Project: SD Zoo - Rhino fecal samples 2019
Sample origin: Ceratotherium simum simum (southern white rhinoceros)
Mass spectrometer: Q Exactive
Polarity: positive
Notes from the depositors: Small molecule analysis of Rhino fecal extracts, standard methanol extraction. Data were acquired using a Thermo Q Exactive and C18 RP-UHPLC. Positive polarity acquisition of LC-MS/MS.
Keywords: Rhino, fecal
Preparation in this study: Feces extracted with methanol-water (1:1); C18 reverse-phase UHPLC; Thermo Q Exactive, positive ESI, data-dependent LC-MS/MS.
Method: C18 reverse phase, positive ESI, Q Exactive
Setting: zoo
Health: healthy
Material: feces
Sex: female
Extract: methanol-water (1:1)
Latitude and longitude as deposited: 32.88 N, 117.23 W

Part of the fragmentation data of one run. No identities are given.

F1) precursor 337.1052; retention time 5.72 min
[64.978, 68]
[95.086, 43]
[136.969, 32]
[144.139, 34]
[231.980, 35]
[281.192, 37]
[337.105, 999]

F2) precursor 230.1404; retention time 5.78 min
[53.948, 58]
[58.066, 103]
[90.076, 68]
[124.087, 92]
[148.087, 131]
[192.911, 82]
[230.140, 999]

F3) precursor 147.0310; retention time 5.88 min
[64.928, 40]
[91.055, 12]
[97.008, 47]
[105.954, 29]
[119.049, 23]
[119.085, 28]
[122.019, 55]
[123.023, 13]
[123.965, 250]
[124.015, 999]
[130.029, 23]
[142.026, 129]
[147.031, 41]

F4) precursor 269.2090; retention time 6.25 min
[69.070, 54]
[111.092, 60]
[123.042, 142]
[170.828, 64]
[181.084, 202]
[195.062, 69]
[269.209, 999]

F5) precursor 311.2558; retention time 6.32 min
[121.063, 55]
[123.042, 360]
[125.020, 65]
[127.139, 56]
[179.068, 164]
[181.084, 200]
[193.084, 92]
[237.111, 292]
[237.131, 53]
[311.256, 999]

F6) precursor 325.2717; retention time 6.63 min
[76.930, 51]
[85.886, 47]
[94.045, 49]
[111.122, 48]
[123.042, 170]
[137.057, 65]
[171.014, 84]
[237.109, 116]
[267.120, 70]
[325.272, 999]

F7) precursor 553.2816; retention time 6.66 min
[57.046, 19]
[61.949, 21]
[82.080, 26]
[98.134, 22]
[123.041, 36]
[260.879, 26]
[285.907, 25]
[368.037, 26]
[377.815, 28]
[389.741, 30]
[434.516, 28]
[495.276, 45]
[503.025, 26]
[523.271, 104]
[553.282, 999]

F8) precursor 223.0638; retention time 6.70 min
[79.914, 327]
[95.085, 650]
[125.908, 343]
[151.133, 358]
[223.063, 999]

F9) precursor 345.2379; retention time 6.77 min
[54.000, 35]
[76.040, 334]
[123.042, 128]
[197.079, 66]
[298.192, 55]
[345.238, 999]

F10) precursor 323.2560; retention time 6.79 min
[123.042, 210]
[137.058, 160]
[137.096, 139]
[189.109, 106]
[193.083, 123]
[209.079, 190]
[220.765, 111]
[235.131, 308]
[265.104, 407]
[323.255, 999]

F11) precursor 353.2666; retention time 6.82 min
[80.948, 90]
[98.854, 61]
[123.042, 209]
[157.873, 69]
[193.084, 81]
[196.109, 70]
[221.117, 68]
[230.141, 76]
[237.112, 105]
[295.819, 68]
[303.887, 72]
[304.888, 70]
[323.118, 81]
[353.267, 999]

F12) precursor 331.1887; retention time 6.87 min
[64.883, 123]
[64.978, 162]
[70.065, 94]
[129.167, 93]
[217.966, 123]
[331.188, 999]

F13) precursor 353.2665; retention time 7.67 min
[61.991, 55]
[80.948, 115]
[90.977, 118]
[123.042, 264]
[181.083, 94]
[209.079, 115]
[223.095, 124]
[230.141, 253]
[235.133, 72]
[237.110, 124]
[353.265, 999]

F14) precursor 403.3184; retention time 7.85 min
[71.046, 78]
[108.035, 57]
[143.881, 53]
[171.138, 106]
[403.319, 999]

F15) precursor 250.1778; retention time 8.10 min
[57.053, 21]
[74.974, 22]
[193.084, 438]
[250.178, 999]

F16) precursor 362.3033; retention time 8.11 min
[90.977, 712]
[158.964, 307]
[223.010, 69]
[226.952, 108]
[336.817, 73]
[362.304, 999]

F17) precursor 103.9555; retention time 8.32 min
[58.066, 148]
[62.930, 999]

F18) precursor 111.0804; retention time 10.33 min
[55.055, 200]
[68.050, 63]
[69.045, 160]
[70.066, 142]
[84.056, 117]
[91.054, 85]
[93.070, 237]
[111.081, 999]

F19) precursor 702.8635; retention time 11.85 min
[55.032, 16]
[90.977, 532]
[91.896, 23]
[127.976, 20]
[139.009, 18]
[158.964, 497]
[194.069, 22]
[200.983, 20]
[226.952, 999]
[237.297, 20]
[274.958, 20]
[294.939, 60]
[322.267, 20]
[350.163, 21]
[362.928, 122]
[461.005, 25]
[687.198, 20]

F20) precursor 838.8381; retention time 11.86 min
[75.048, 53]
[90.977, 315]
[91.865, 92]
[101.965, 67]
[158.964, 451]
[208.122, 62]
[226.951, 999]
[228.973, 63]
[362.927, 150]
[430.916, 103]

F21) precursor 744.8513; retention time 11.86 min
[64.978, 532]
[90.977, 68]
[91.867, 49]
[158.965, 55]
[200.952, 999]
[226.953, 53]
[336.929, 250]
[336.962, 59]
[434.209, 49]
[471.078, 57]

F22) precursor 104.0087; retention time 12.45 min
[58.066, 12]
[60.987, 75]
[62.930, 19]
[78.997, 174]
[84.960, 29]
[97.008, 999]
[99.003, 57]
[99.012, 11]
